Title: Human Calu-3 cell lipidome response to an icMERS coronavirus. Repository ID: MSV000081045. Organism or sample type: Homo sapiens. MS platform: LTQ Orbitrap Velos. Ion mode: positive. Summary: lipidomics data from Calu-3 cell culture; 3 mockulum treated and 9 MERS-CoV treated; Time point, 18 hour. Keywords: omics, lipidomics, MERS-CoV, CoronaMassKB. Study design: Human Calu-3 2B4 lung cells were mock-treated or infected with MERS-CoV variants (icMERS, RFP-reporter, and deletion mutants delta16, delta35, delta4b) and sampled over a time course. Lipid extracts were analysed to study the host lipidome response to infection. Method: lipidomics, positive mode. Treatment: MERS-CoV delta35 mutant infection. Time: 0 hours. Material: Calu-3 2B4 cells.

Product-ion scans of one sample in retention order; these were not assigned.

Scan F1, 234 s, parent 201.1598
Mass  INTENSITY
58.0401  10
74.0857  100
102.0791  13
113.1289  4
114.0440  3
123.1062  14
130.0501  3
138.1084  69
145.1521  7
160.1687  3
168.1449  26
183.1886  7

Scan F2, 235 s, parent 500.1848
Mass  INTENSITY
120.0407  7
160.1041  11
165.1076  8
166.0177  30
195.1646  8
215.1607  17
228.0351  7
236.2070  7
252.1445  12
268.3181  8
297.9045  30
302.1713  7
307.0099  25
335.1639  38
341.0577  24
347.1011  11
348.1624  11
369.0378  50
379.8703  23
384.0612  7
400.1331  8
402.1154  10
404.1178  13
408.2208  20
415.9531  27
437.4619  18
441.0928  15
443.2360  8
451.3875  14
454.0476  47
455.7157  22
464.4026  20
482.1230  84
483.1353  100
484.0622  21
498.2641  14

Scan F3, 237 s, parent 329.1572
Mass  INTENSITY
98.9839  25
123.0413  13
137.0574  20
138.0650  6
165.0523  3
174.9917  4
176.0658  4
176.9862  2
181.0837  19
183.0629  28
195.0997  8
197.0784  32
197.1148  6
209.0963  3
226.8865  6
237.1040  2
239.0894  2
255.1203  52
255.1592  5
258.9334  2
302.3351  2
329.1571  100

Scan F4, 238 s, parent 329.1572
Mass  INTENSITY
122.9824  10
136.9607  27
138.0349  4
164.9219  4
174.9335  4
177.1079  3
181.1149  14
183.0032  32
195.0158  13
197.0217  32
209.2156  5
237.1037  4
239.1255  9
244.0828  4
250.8790  12
252.9803  39
255.0871  100
256.0897  3
269.2009  4
284.2211  3
311.1489  11
312.3022  10

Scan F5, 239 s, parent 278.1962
Mass  INTENSITY
95.0537  7
97.0025  5
101.1272  4
137.0732  6
159.0232  6
177.0714  10
181.0728  29
189.2137  5
191.1805  12
214.9502  100
218.9934  9
233.1769  10
243.1931  13
251.2630  3
260.1755  36
261.0703  12

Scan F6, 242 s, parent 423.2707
Mass  INTENSITY
133.9773  7
155.1041  8
156.0959  6
186.0743  12
187.0988  11
198.9586  8
228.0931  14
242.1823  37
259.1904  8
260.1750  22
262.9648  10
271.1576  46
275.2576  17
285.0949  14
305.3566  18
310.0139  24
315.0155  20
317.0796  21
319.1940  8
326.3758  10
329.1577  31
335.2248  15
342.9961  10
345.0268  12
361.0735  11
362.4090  8
364.2713  14
365.2317  60
366.4423  17
377.2190  12
378.2492  22
379.1641  21
391.2751  8
405.3318  100
406.0677  87
414.8576  78

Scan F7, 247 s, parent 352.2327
Mass  INTENSITY
84.9837  4
95.0158  11
97.0608  33
99.0760  16
100.9571  28
111.1012  7
113.1079  28
116.9433  3
123.0217  10
125.0579  7
130.9907  7
137.1204  6
139.0624  5
146.1148  3
171.1542  6
181.1342  7
194.8915  5
196.1123  4
215.0240  4
220.1094  4
221.1381  4
254.2284  5
255.0945  21
271.1667  3
278.1971  14
289.0405  96
294.2712  4
306.1815  23
307.1976  13
308.1238  4
309.2221  5
316.2734  6
317.0506  5
322.3215  6
334.1710  100
335.3659  9

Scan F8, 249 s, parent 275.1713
Mass  INTENSITY
59.0749  50
105.9916  9
125.0871  11
137.1691  7
149.8147  5
155.1146  31
157.0802  7
158.8739  19
162.0037  15
162.9942  34
165.0366  10
184.0175  5
199.1606  8
200.1150  15
201.0700  5
215.2097  48
217.0306  27
218.1630  7
229.1133  33
230.1777  10
231.2650  27
244.0464  4
245.1583  19
247.2213  8
257.2201  100
258.1358  12

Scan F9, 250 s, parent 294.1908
Mass  INTENSITY
97.0158  5
101.0558  21
115.0102  5
121.0505  16
123.0237  25
131.0522  8
140.0806  3
140.9869  3
158.0947  4
164.8806  8
181.1181  33
188.9178  8
191.1732  7
194.1829  4
196.1186  6
206.2055  9
210.2127  7
213.0618  5
215.0088  4
217.0465  5
220.1398  33
221.2050  5
231.1107  78
235.1909  4
236.1248  28
237.1271  31
247.1715  6
248.9912  20
250.9659  4
257.8949  8
259.1989  5
263.2604  5
266.1093  5
276.1712  100
277.2279  39
279.2917  4

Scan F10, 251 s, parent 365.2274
Mass  INTENSITY
92.8994  9
119.1136  9
122.9068  14
126.1661  7
127.1635  17
142.0224  8
143.0563  8
148.9993  12
164.9062  7
170.0858  7
174.1921  10
193.1815  21
216.1756  7
227.1692  10
231.9398  13
237.2078  29
268.1715  7
273.1646  8
274.3370  7
278.0994  9
283.1324  7
284.1139  10
291.1165  17
296.2054  9
302.3623  26
307.0644  36
307.9351  10
309.1274  12
312.3322  15
320.9308  33
325.0649  8
334.0867  12
347.2675  100
348.0986  41
349.2188  19
357.3631  21

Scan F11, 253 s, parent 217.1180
Mass  INTENSITY
83.1127  6
111.0809  6
113.0300  9
129.0399  10
130.1146  7
133.1706  3
138.1367  5
155.1190  86
156.1656  8
157.1120  22
159.0168  8
161.0452  29
170.0587  10
172.1656  6
173.1449  68
175.1859  27
176.0822  5
187.1149  19
189.2235  21
199.1859  100
200.1689  16

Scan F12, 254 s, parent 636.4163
Mass  INTENSITY
187.1694  7
274.0623  9
330.0801  6
420.9324  7
428.3523  5
446.0516  4
479.1031  5
500.0601  3
527.3244  5
532.5411  5
539.4506  5
548.5100  3
550.7187  6
551.3215  3
552.3663  9
573.3502  7
576.7979  5
590.4095  6
601.3300  10
618.8331  35
619.4720  100
627.5270  8

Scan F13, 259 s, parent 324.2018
Mass  INTENSITY
100.8776  83
124.1325  78
187.2137  71
201.8522  78
225.9468  100
250.8670  82

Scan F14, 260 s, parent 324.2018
Mass  INTENSITY
102.8477  15
123.1124  7
136.0676  12
136.9241  10
140.1797  10
167.1246  18
181.1637  20
185.0309  30
193.0417  29
194.0767  7
200.9292  9
204.2466  10
208.0463  10
210.0891  9
221.0053  12
227.1639  13
237.2375  30
239.1894  44
253.2668  18
259.1627  14
263.1718  16
264.0117  11
265.1270  37
266.1108  15
267.2569  37
270.1198  8
278.2611  9
279.1903  44
281.1242  8
283.2323  16
290.2784  11
295.1732  12
305.1888  12
306.2083  100
307.2097  80
308.3626  15

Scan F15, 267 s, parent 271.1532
Mass  INTENSITY
95.0854  2
100.8515  2
113.0603  3
121.0799  2
128.9534  7
135.9978  2
139.0728  7
170.0454  6
181.0840  3
186.9124  3
197.1146  15
215.0481  3
239.1023  4
271.1508  100

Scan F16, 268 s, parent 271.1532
Mass  INTENSITY
96.8548  5
111.0758  4
113.0289  42
117.1598  3
122.9606  11
130.9257  12
137.1321  7
138.9793  86
145.0841  3
147.1594  7
150.0745  6
154.0116  8
154.8409  10
156.0522  5
169.1268  6
171.0736  16
179.1319  7
181.1664  12
183.0097  37
185.1768  5
195.1615  11
197.0303  100
198.0254  7
211.0081  3
213.2177  5
215.1046  3
218.1698  5
224.9128  13
235.1866  7
236.1685  4
239.2183  19
243.1143  14
247.0186  5
253.1381  73
254.2984  12
256.1745  5

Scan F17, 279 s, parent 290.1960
Mass  INTENSITY
103.9785  8
108.9482  5
113.0261  14
123.0573  9
125.0259  7
127.0450  8
134.9982  7
151.0209  9
153.0974  5
167.1211  4
169.1480  15
171.1243  32
173.2011  4
175.0862  4
182.2223  6
185.0858  9
203.1719  6
204.9452  13
206.0922  10
209.2368  17
216.1424  47
217.1646  10
226.2564  5
227.2263  67
231.2381  5
233.1375  5
238.1621  4
245.2581  32
246.1751  15
248.2098  6
249.0010  5
254.2453  11
255.2087  11
256.2571  4
262.3266  11
273.1525  100

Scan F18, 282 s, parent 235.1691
Mass  INTENSITY
99.0924  5
113.1169  4
119.0617  4
128.8978  8
135.0587  7
137.0325  4
139.1339  4
160.9867  5
173.1428  4
175.1099  21
177.0694  7
179.1088  18
189.1157  25
193.1416  10
207.2635  7
217.0990  100
217.9200  15

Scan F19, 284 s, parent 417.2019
Mass  INTENSITY
122.1233  10
122.9475  20
126.0805  5
137.1202  15
139.0141  8
181.1924  24
183.2028  7
195.0932  23
197.0711  33
211.0289  13
219.2007  5
237.0658  6
251.1772  7
255.2064  5
265.1542  5
271.1704  24
285.2353  28
297.1981  10
307.1363  18
313.3388  12
319.3060  5
327.0363  15
329.1570  100
336.0596  6
343.1840  49
349.4262  9
355.9300  8
357.2144  49
359.1891  28
361.3560  6
372.1265  23
373.2783  11
381.1944  10
383.3676  10
399.2074  23
408.4404  18

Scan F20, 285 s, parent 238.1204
Mass  INTENSITY
98.0962  18
156.1382  100
180.0784  23
238.1203  53

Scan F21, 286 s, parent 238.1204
Mass  INTENSITY
156.0770  100
180.0432  29
220.1219  10
221.1764  3

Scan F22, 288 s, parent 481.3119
Mass  INTENSITY
123.0565  19
139.1096  13
155.1531  11
157.1774  46
215.1350  8
220.2649  8
237.1823  8
269.1742  12
328.0937  17
337.2830  21
339.2428  8
341.3618  10
351.2861  17
353.2819  17
368.6576  8
369.3261  17
387.2795  62
391.3105  16
393.3936  16
394.1844  10
399.3459  18
403.3464  11
404.2460  9
405.2851  100
418.0955  9
420.7599  27
421.5093  12
422.2897  19
423.3024  92
435.3052  9
436.4380  26
437.4705  31
445.3398  12
463.4881  64
467.0493  23
473.0232  15

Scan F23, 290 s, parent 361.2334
Mass  INTENSITY
100.9465  19
128.9916  36
141.8644  21
154.9865  36
156.1485  22
167.1855  18
195.1381  26
197.1646  20
199.1323  23
200.9431  32
211.0856  31
213.1573  22
223.1206  18
229.0297  20
252.1786  88
255.2465  73
265.1292  29
269.2582  60
271.0942  28
273.9966  21
275.0957  35
277.0020  22
287.1823  84
296.6900  32
300.8458  21
303.0848  25
305.3560  18
307.2573  30
313.3015  31
316.2090  75
317.8809  34
320.3347  15
323.2566  33
326.2567  57
343.2034  100
344.3077  88

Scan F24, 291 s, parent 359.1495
Mass  INTENSITY
81.0170  4
96.9825  5
104.9149  3
109.0691  4
123.0425  7
127.0366  29
145.0677  15
181.1497  3
189.1115  4
197.1602  9
201.1457  6
219.1429  12
231.2059  6
249.0272  44
251.0884  100
267.0908  52
271.2428  11
315.0215  3
341.1954  36
342.1500  8

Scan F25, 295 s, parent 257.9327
Mass  INTENSITY
130.0801  4
169.1005  5
170.2158  4
181.0273  5
184.0804  5
201.1102  3
223.1819  4
241.1048  100
241.9301  3

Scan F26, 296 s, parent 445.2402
Mass  INTENSITY
110.0642  5
137.0578  8
149.0446  7
152.0302  5
156.1933  6
181.0838  25
187.9733  5
193.7736  5
195.0986  34
211.1237  5
239.1253  14
253.1409  31
311.1825  12
313.1634  9
313.1953  8
341.0171  16
352.8385  6
358.1893  5
359.0276  10
371.2050  28
385.2534  11
445.2408  100

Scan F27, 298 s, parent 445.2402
Mass  INTENSITY
137.0065  6
139.0301  4
181.1023  6
183.0723  4
195.0561  27
197.1041  6
237.2803  3
239.1708  10
253.1574  14
255.1513  14
291.2271  4
297.2353  7
311.2277  20
313.1792  9
325.1619  3
341.0880  4
355.1390  3
371.2711  43
385.3794  15
387.1869  5
400.6547  7
427.2226  17
428.4820  9
429.1247  100
436.9264  4

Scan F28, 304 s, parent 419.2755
Mass  INTENSITY
112.0977  17
127.1021  64
148.9551  16
193.1855  10
195.1022  38
197.1739  13
215.2616  9
217.0656  9
221.1035  8
223.1367  8
255.2118  25
275.2189  70
276.2740  14
285.3059  24
291.2353  11
293.1486  23
295.1223  13
311.8761  10
319.3615  11
320.2739  8
321.3617  10
327.2869  9
329.2972  16
334.0197  8
334.9173  9
337.0620  10
348.3865  13
359.2874  11
361.2372  14
363.2762  20
374.2365  100
375.1992  9
383.4191  11
401.2787  65
402.4024  24
404.3681  9

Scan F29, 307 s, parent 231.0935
Mass  INTENSITY
81.0961  4
95.1011  38
100.9076  7
105.0912  6
127.0619  15
129.0094  4
139.0783  6
147.1667  12
148.9815  17
155.1640  5
158.9708  5
171.0843  17
175.1236  53
183.0565  6
185.0549  33
187.1549  34
189.1387  32
189.9984  12
203.1225  100

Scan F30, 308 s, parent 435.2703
Mass  INTENSITY
123.1080  10
124.0117  7
137.0417  8
138.9355  12
164.9037  20
173.9405  14
183.1399  9
184.9744  11
195.0058  8
197.1295  13
211.0688  15
217.0072  8
241.2012  7
251.2134  9
272.1832  10
273.0585  17
275.1478  7
288.9496  12
321.0514  32
322.0611  15
322.9711  100
325.0313  54
343.3252  20
350.1986  15
351.2031  9
362.2696  10
371.1675  8
372.2779  31
375.0907  8
376.9139  25
379.0971  17
390.4106  12
399.2682  13
417.3085  62
418.3531  22
426.4275  18

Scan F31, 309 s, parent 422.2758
Mass  INTENSITY
94.9249  40
97.0893  25
110.9899  18
113.0503  33
122.1311  12
125.0575  41
141.1044  23
149.0996  27
165.0236  15
221.1032  12
223.0703  20
231.0298  24
271.1595  18
283.2039  22
292.2789  17
301.1640  12
320.1710  25
325.1551  48
334.3030  13
337.0194  18
338.0545  19
340.9438  24
346.2293  19
348.4116  21
359.1774  30
360.2016  18
362.1617  14
363.1595  14
364.0256  38
377.3349  51
378.3517  24
379.2078  21
391.8599  21
404.4412  100
405.3126  71
414.4380  15

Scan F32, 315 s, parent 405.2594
Mass  INTENSITY
251.2031  3
254.0999  5
304.1613  36
342.1964  6
345.1107  6
347.0676  6
359.1430  8
360.1009  100
361.0556  4
387.2812  12
388.3164  3

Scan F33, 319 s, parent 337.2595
Mass  INTENSITY
277.1962  3
279.2775  4
292.1805  100
319.3155  11
320.2778  7

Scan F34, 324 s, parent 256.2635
Mass  INTENSITY
96.0935  5
98.1159  3
116.1142  3
123.1359  9
139.1777  13
139.8408  4
140.9411  10
152.1625  7
155.1817  10
166.1923  11
168.1297  4
172.0810  7
174.1934  11
175.0838  7
182.0831  5
183.1356  5
191.0103  8
196.2162  30
197.0676  9
199.1469  5
200.1345  9
210.0672  4
211.1589  6
212.1846  8
213.1529  18
214.1836  15
218.2395  3
223.2679  4
226.0497  7
229.1955  12
238.2133  100
239.2254  90
240.2354  17
241.2418  8

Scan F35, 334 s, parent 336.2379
Mass  INTENSITY
78.9628  6
85.1159  8
99.0325  9
101.0581  10
107.1083  9
113.0354  11
115.1033  18
122.0946  12
143.1023  7
147.0489  5
149.0472  6
153.1648  5
164.1071  5
164.9194  10
169.2201  3
176.1548  11
195.1284  14
209.1381  4
215.0907  5
221.0825  10
246.0991  5
249.2635  4
252.1244  43
253.1248  13
256.2494  7
259.1132  4
262.2622  21
271.8790  8
290.1866  19
291.1240  18
292.3463  11
306.2394  11
318.2626  100
319.2942  55
320.0935  8

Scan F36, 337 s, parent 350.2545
Mass  INTENSITY
113.0386  20
124.9654  18
127.0861  9
141.1836  14
165.0972  11
168.1282  20
169.0941  14
178.1575  8
195.1430  17
197.0942  12
201.0503  9
203.2159  11
207.2101  12
221.1905  12
223.1349  13
233.2711  14
249.0643  15
269.1017  37
275.0396  17
276.2386  56
279.1831  29
283.0504  9
287.2098  67
288.7923  11
291.1777  20
292.2267  93
304.3251  18
305.2544  59
307.2710  15
308.2060  34
308.9838  9
314.3826  13
319.2893  20
322.3870  22
332.1211  80
333.0995  100

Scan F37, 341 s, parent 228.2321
Mass  INTENSITY
109.0993  3
151.1620  5
175.1249  26
193.0771  66
210.1574  20
211.1833  100

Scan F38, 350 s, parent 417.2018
Mass  INTENSITY
109.0760  10
123.1639  31
128.9789  11
149.0766  9
165.0557  15
169.1535  9
191.2273  21
199.1451  19
211.1927  23
213.0393  20
223.1571  11
226.0955  10
227.0834  10
245.2401  11
251.0844  10
264.1319  8
285.2942  33
297.2875  22
324.9286  13
329.2647  65
332.3960  9
333.1823  9
335.0263  28
342.3386  28
355.8254  10
357.1031  19
359.2344  24
361.3261  11
372.1536  53
372.7740  11
381.3038  100
382.3535  49
383.4049  12
395.6527  10
399.4214  55
400.2300  40

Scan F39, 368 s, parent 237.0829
Mass  INTENSITY
115.0396  17
163.1790  5
177.1703  6
179.1561  6
195.0195  61
219.1636  100

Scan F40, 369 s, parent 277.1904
Mass  INTENSITY
121.0120  3
123.0937  4
137.0457  3
145.0476  4
149.0932  13
154.9537  12
156.0966  4
165.1321  7
177.0916  7
189.1469  5
191.0958  3
193.0729  8
194.0072  4
203.0344  28
205.1631  6
217.1042  9
217.9604  5
219.1165  17
221.1343  16
231.1311  7
233.1946  5
235.0136  6
241.1452  3
246.1989  4
249.2193  10
259.2415  100
260.2943  13
